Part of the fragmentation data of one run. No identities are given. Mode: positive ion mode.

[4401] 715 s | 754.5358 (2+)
57.0699:105 67.0541:115 69.0698:69 79.0541:62 81.0698:140 83.0853:98 85.1010:82 86.0962:480 91.0539:79 93.0696:100 95.0854:192 97.1010:65 104.1068:50 107.0851:83 109.1011:85 119.0854:53 121.1013:67 123.1166:71 135.1171:51 146.9815:742 184.0727:300 327.2883:244 339.2872:55 549.4814:69 570.5222:190 571.5283:999 613.5156:331 695.5190:403

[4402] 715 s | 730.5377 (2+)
55.0544:78 57.0700:58 67.0542:149 69.0698:203 71.0855:36 79.0541:29 81.0697:229 83.0854:191 85.1012:31 86.0963:28 93.0698:62 95.0853:266 97.1010:148 107.0852:47 109.1009:130 111.1164:97 121.1009:173 123.1167:53 135.1165:137 149.1326:62 184.0731:300 251.2363:51 265.2509:70 266.2735:64 294.2785:36 308.2948:30 325.2714:30 589.5175:999

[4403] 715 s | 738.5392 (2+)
67.0541:130 69.0334:106 69.0698:102 71.0855:77 81.0697:149 83.0854:95 86.0962:426 93.0698:91 95.0852:149 97.0646:86 97.1010:82 109.1011:89 121.1014:108 146.9815:999 164.0084:78 184.0733:230 185.0767:98 186.0766:105 264.2672:170 265.2704:109 266.2746:424 267.2776:79 279.2674:214 314.0843:77 533.4872:97 555.4731:96 568.1826:80 679.4673:318

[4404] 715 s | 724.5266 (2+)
57.0700:152 67.0542:416 69.0698:334 79.0541:401 81.0697:626 83.0853:192 91.0541:352 93.0698:498 95.0855:558 97.0646:201 105.0697:294 107.0851:300 109.1009:222 117.0698:143 119.0855:354 121.1009:423 129.0545:198 131.0853:180 133.1011:265 135.1168:130 145.1012:134 147.1163:166 203.1788:207 266.2840:469 279.2667:131 335.2568:191 361.2732:999 364.2593:482

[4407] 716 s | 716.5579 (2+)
86.0963:87 124.9996:32 184.0731:999

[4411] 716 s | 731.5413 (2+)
86.0963:71 124.9996:29 184.0730:999 590.5206:20

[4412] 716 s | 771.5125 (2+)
57.0700:52 67.0541:160 69.0334:86 69.0698:126 79.0541:116 81.0698:164 83.0853:85 86.0962:65 93.0697:146 95.0852:171 97.0645:86 97.1010:55 119.0852:76 120.9658:999 121.1007:57 131.0858:53 145.9975:116 146.9814:87 164.0080:543 176.9921:105 184.0731:311 279.2672:114 280.2714:107 487.2186:78 488.2245:115 630.4921:488 648.5055:66 728.4656:408

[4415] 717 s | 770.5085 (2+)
57.0700:84 67.0542:215 69.0334:122 69.0696:127 79.0540:179 81.0698:247 83.0853:143 91.0541:118 93.0696:173 95.0854:222 97.0645:180 97.1008:88 107.0852:123 109.1012:85 119.0855:92 120.9658:999 121.1013:169 145.1008:79 145.9973:176 164.0079:799 176.9921:128 184.0728:184 279.2680:265 487.2197:332 627.5227:94 629.4883:630 727.4655:455 770.5117:96

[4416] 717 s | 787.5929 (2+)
60.0808:21 86.0962:92 87.0995:21 120.9659:23 124.9997:36 184.0731:999 185.0766:292 186.0777:177 187.0812:26 211.0082:38

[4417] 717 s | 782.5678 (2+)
86.0962:128 124.9996:39 146.9814:116 184.0731:999 599.4938:35

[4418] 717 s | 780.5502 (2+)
57.0698:56 67.0546:43 69.0697:69 71.0729:34 71.0850:44 79.0540:52 81.0696:112 83.0855:44 85.1011:48 86.0962:237 91.0543:40 93.0697:53 95.0851:111 97.1008:44 104.1069:45 109.1011:50 121.1008:38 123.1164:35 124.9995:44 146.9816:639 184.0730:999 575.5010:82 592.5380:36 597.4830:415 637.5173:101 639.5243:35 721.4777:51 780.5472:35

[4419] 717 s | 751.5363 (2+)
55.0544:246 57.0700:180 67.0543:744 69.0697:264 79.0540:647 81.0698:598 91.0540:514 93.0697:704 94.0730:252 95.0853:457 97.1012:193 105.0696:404 106.0733:183 107.0854:332 117.0696:233 119.0851:384 121.1008:289 131.0853:185 184.0727:254 266.2820:251 267.2868:199 268.2905:332 364.2597:237 366.2663:490 385.2728:644 386.2770:999 387.2803:596 388.2823:408

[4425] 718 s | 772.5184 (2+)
86.0962:80 124.9996:33 184.0730:999

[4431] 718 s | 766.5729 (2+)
57.0700:86 67.0542:73 69.0699:44 71.0854:83 79.0541:45 81.0697:82 83.0853:45 85.1009:51 86.0962:105 91.0540:65 93.0695:64 95.0853:105 97.1010:37 105.0697:44 107.0852:35 109.1010:56 117.0695:42 119.0853:66 121.1012:44 124.9995:36 131.0854:36 133.1009:27 135.1168:25 145.1006:34 184.0730:999 339.2871:57 341.3040:182 625.5170:241

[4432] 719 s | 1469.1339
124.9995:60 184.0730:999 185.0763:54 204.0864:25 264.2673:24 734.5681:30 735.5723:35

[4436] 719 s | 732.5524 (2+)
86.0962:68 124.9995:32 184.0730:999 185.0766:61 589.5162:22 591.5231:20

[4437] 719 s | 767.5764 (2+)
55.0543:21 57.0699:51 60.0807:20 67.0542:51 69.0697:27 71.0855:44 79.0540:26 81.0697:52 83.0853:25 85.1009:30 86.0963:102 91.0539:36 93.0697:36 95.0853:65 97.1008:22 105.0696:32 109.1011:24 119.0852:26 124.9995:35 131.0848:23 184.0730:999 185.0765:121 341.3048:65 342.3076:47 625.5180:22 626.5206:124

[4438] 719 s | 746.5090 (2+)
79.0541:24 81.0696:29 86.0962:84 93.0697:21 95.0853:26 97.0645:22 120.9657:142 124.9994:33 164.0080:118 176.9919:21 184.0731:999 279.2680:40 463.2189:46 605.4905:78 703.4645:64

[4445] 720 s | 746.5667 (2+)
55.0543:34 67.0541:53 69.0334:56 69.0699:53 79.0541:51 81.0697:85 83.0854:40 86.0962:83 91.0541:48 93.0697:55 95.0854:83 97.0645:53 97.1010:33 107.0853:32 109.1009:44 120.9659:458 121.1004:50 124.9993:34 135.1168:35 145.9974:95 164.0079:344 176.9918:58 184.0731:999 279.2677:122 417.2355:41 463.2210:119 605.4882:191 703.4645:192

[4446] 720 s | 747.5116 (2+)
67.0544:67 69.0333:44 69.0698:57 79.0540:72 81.0697:79 83.0854:55 86.0962:78 91.0541:48 93.0696:73 95.0854:95 97.0650:61 97.1009:48 109.1009:48 119.0852:39 120.9659:581 121.1010:54 124.9996:47 145.9979:63 164.0079:434 176.9917:66 184.0730:999 185.0761:130 279.2662:60 280.2710:54 463.2199:76 464.2247:78 606.4932:221 704.4696:197

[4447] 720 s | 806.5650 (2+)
57.0700:60 67.0543:50 71.0728:40 79.0540:32 81.0696:79 83.0853:39 86.0962:405 93.0699:38 95.0853:97 103.4056:26 107.0853:33 109.1008:50 121.1014:44 123.1169:37 138.9908:25 146.9814:999 164.7142:26 184.0729:378 215.8943:29 260.6284:28 272.6034:29 601.5133:183 611.7088:28 623.3995:51 623.4988:716 647.7928:31 747.4937:144 806.5619:43

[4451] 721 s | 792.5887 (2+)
67.0542:23 81.0698:20 86.0962:71 95.0852:21 124.9995:40 184.0730:999 651.5308:32

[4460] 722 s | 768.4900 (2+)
57.0700:39 67.0541:45 69.0697:33 71.0854:38 79.0539:36 81.0697:64 83.0853:30 85.1010:26 86.0963:98 91.0540:31 93.0698:44 95.0853:81 97.1008:37 107.0854:31 109.1009:43 123.1167:24 124.9370:66 124.9997:34 146.9810:23 167.9794:132 184.0730:999 185.0765:128 185.9902:47 186.0776:53 341.3041:65 625.5196:60 627.5308:110 768.4905:127

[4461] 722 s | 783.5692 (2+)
57.0699:35 60.0557:344 67.0540:29 69.0697:31 71.0727:27 71.0854:39 81.0697:44 83.0852:61 85.1012:24 86.0962:361 87.0997:38 95.0853:80 97.1013:29 109.1009:38 121.1004:26 124.9999:33 146.9815:999 147.9851:47 164.9925:21 184.0730:598 185.0767:73 468.2583:22 577.5155:33 578.5217:210 599.5009:48 600.5027:388 724.4898:94 783.5622:60

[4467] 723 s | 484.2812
50.9554:225 90.0578:275 91.9980:999 141.8488:263 155.0107:351 201.1623:303 287.2356:382 330.2769:383 432.6588:321 484.2804:369

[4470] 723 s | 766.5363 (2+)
86.0962:86 124.9993:37 184.0730:999 625.5165:38

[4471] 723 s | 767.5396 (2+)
86.0963:87 124.9996:38 184.0731:999 185.0768:138 626.5209:33

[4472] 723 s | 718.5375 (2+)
57.0700:26 69.0698:23 71.0854:23 81.0697:27 83.0853:23 86.0962:72 95.0852:42 109.1008:24 124.9992:31 184.0730:999 577.5179:138

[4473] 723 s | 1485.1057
124.9996:71 184.0730:999 185.0765:55 760.5843:24 761.5853:26

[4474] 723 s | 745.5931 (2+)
60.0810:20 86.0962:84 124.9997:37 184.0730:999 185.0766:139

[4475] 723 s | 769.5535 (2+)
86.0962:69 124.9994:37 184.0730:999 185.0765:138 628.5364:51

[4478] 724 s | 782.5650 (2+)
57.0700:45 69.0698:48 71.0728:22 71.0853:44 81.0698:48 83.0855:51 85.1011:41 86.0962:279 95.0852:57 97.1009:32 109.1010:35 146.9814:999 184.0727:38 265.2525:22 577.5181:199 599.4993:356 723.4907:106 782.5664:36

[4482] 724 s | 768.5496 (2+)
86.0962:79 124.9995:34 184.0730:999 627.5326:34

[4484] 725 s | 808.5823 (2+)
86.0962:105 124.9997:31 146.9815:21 184.0731:999

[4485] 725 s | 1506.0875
109.1010:29 124.9995:53 146.9815:930 184.0729:739 185.0764:46 441.2354:25 467.2527:33 577.5172:349 599.4995:999 600.4978:20 723.4915:774 782.5654:791

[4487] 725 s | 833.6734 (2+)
58.0652:44 59.0730:20 74.0963:999 86.0961:23 146.9815:38 184.0730:31

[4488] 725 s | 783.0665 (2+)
57.0699:52 67.0541:22 69.0700:36 71.0728:27 71.0854:33 81.0699:63 83.0853:41 85.1010:25 86.0963:330 95.0853:62 97.1012:29 109.1009:40 121.1010:26 146.9816:999 239.2370:21 467.2580:21 577.5209:145 578.5190:55 599.4990:300 600.5024:101 723.4889:61

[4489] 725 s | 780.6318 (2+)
55.0544:22 57.0700:23 60.0809:47 67.0543:34 69.0700:28 73.0282:26 79.0542:21 81.0697:50 83.0854:32 86.0962:142 93.0697:23 95.0855:45 97.1011:22 104.1067:999 109.1008:24 124.9997:33 132.1016:220 163.0151:27 178.1075:45 184.0729:152 353.3049:45 478.3277:31 498.3759:27 504.3478:44 639.5369:36 780.6332:397

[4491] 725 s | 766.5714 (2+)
57.0699:23 71.0855:21 86.0962:100 95.0854:24 124.9991:39 184.0731:999 625.5166:39

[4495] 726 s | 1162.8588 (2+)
198.0886:41 467.2539:57 577.5173:377 578.5217:138 599.4993:973 600.5035:339 601.5040:43 723.4915:687 724.4946:254 725.5011:28 782.5649:999 783.5685:390 784.5698:50

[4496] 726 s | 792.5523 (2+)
67.0541:26 69.0698:23 81.0697:27 86.0962:104 91.0538:21 93.0697:21 95.0852:35 119.0852:22 125.0000:40 184.0730:999 651.5321:70

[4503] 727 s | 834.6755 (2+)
58.0650:21 60.0809:21 74.0963:417 75.0996:35 86.0962:92 124.9996:38 184.0730:999

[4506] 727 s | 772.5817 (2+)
81.0696:22 86.0962:81 93.0697:24 95.0852:34 120.9658:87 124.9992:28 164.0078:83 184.0730:999 631.5043:54 729.4810:34

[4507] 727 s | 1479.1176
124.9996:59 184.0729:999 185.0766:53 760.5826:25 761.5914:22

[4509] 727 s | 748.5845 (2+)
67.0542:22 86.0963:75 120.9657:39 124.9995:31 164.0080:27 184.0731:999 385.2731:39

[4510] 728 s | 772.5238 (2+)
60.0807:22 67.0542:29 69.0698:22 81.0697:29 86.0962:81 93.0697:29 95.0853:30 120.9658:157 124.9992:31 145.9976:22 164.0079:118 184.0729:999 463.2210:37 631.5040:77 729.4826:59

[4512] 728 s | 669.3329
55.0545:271 57.0700:991 61.0395:270 67.0543:257 71.0854:891 81.0698:482 83.0852:446 85.1009:999 91.9983:538 95.0852:918 103.0860:332 109.1010:415 191.9143:340 304.2670:342 340.0041:546

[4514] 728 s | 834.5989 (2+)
58.0651:26 60.0808:22 74.0963:502 75.0996:45 86.0962:101 124.9994:43 184.0730:999

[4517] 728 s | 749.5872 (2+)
60.0809:24 86.0962:87 124.9995:29 184.0730:999 185.0765:142

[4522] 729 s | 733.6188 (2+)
86.0963:79 124.9997:37 184.0731:999 185.0767:23

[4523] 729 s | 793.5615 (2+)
57.0700:64 67.0542:60 69.0698:55 71.0855:43 79.0541:20 81.0698:88 83.0855:61 85.1010:43 86.0963:93 91.9908:20 93.0697:24 95.0854:90 97.1009:68 109.1010:55 111.1169:24 121.1014:48 123.1168:29 124.9996:35 135.1164:30 149.1324:22 184.0731:999 185.0769:123 265.2516:29 355.2931:24 605.5492:286 652.5387:64

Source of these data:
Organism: Homo sapiens
Acquired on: Thermo Q Exactive Orbitrap
Run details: time: 24 hours; genotype: wild type; method: reversed phase C18, positive mode; treatment: 13C3 serine tracer; strain: A549; material: lung cancer cells
Title: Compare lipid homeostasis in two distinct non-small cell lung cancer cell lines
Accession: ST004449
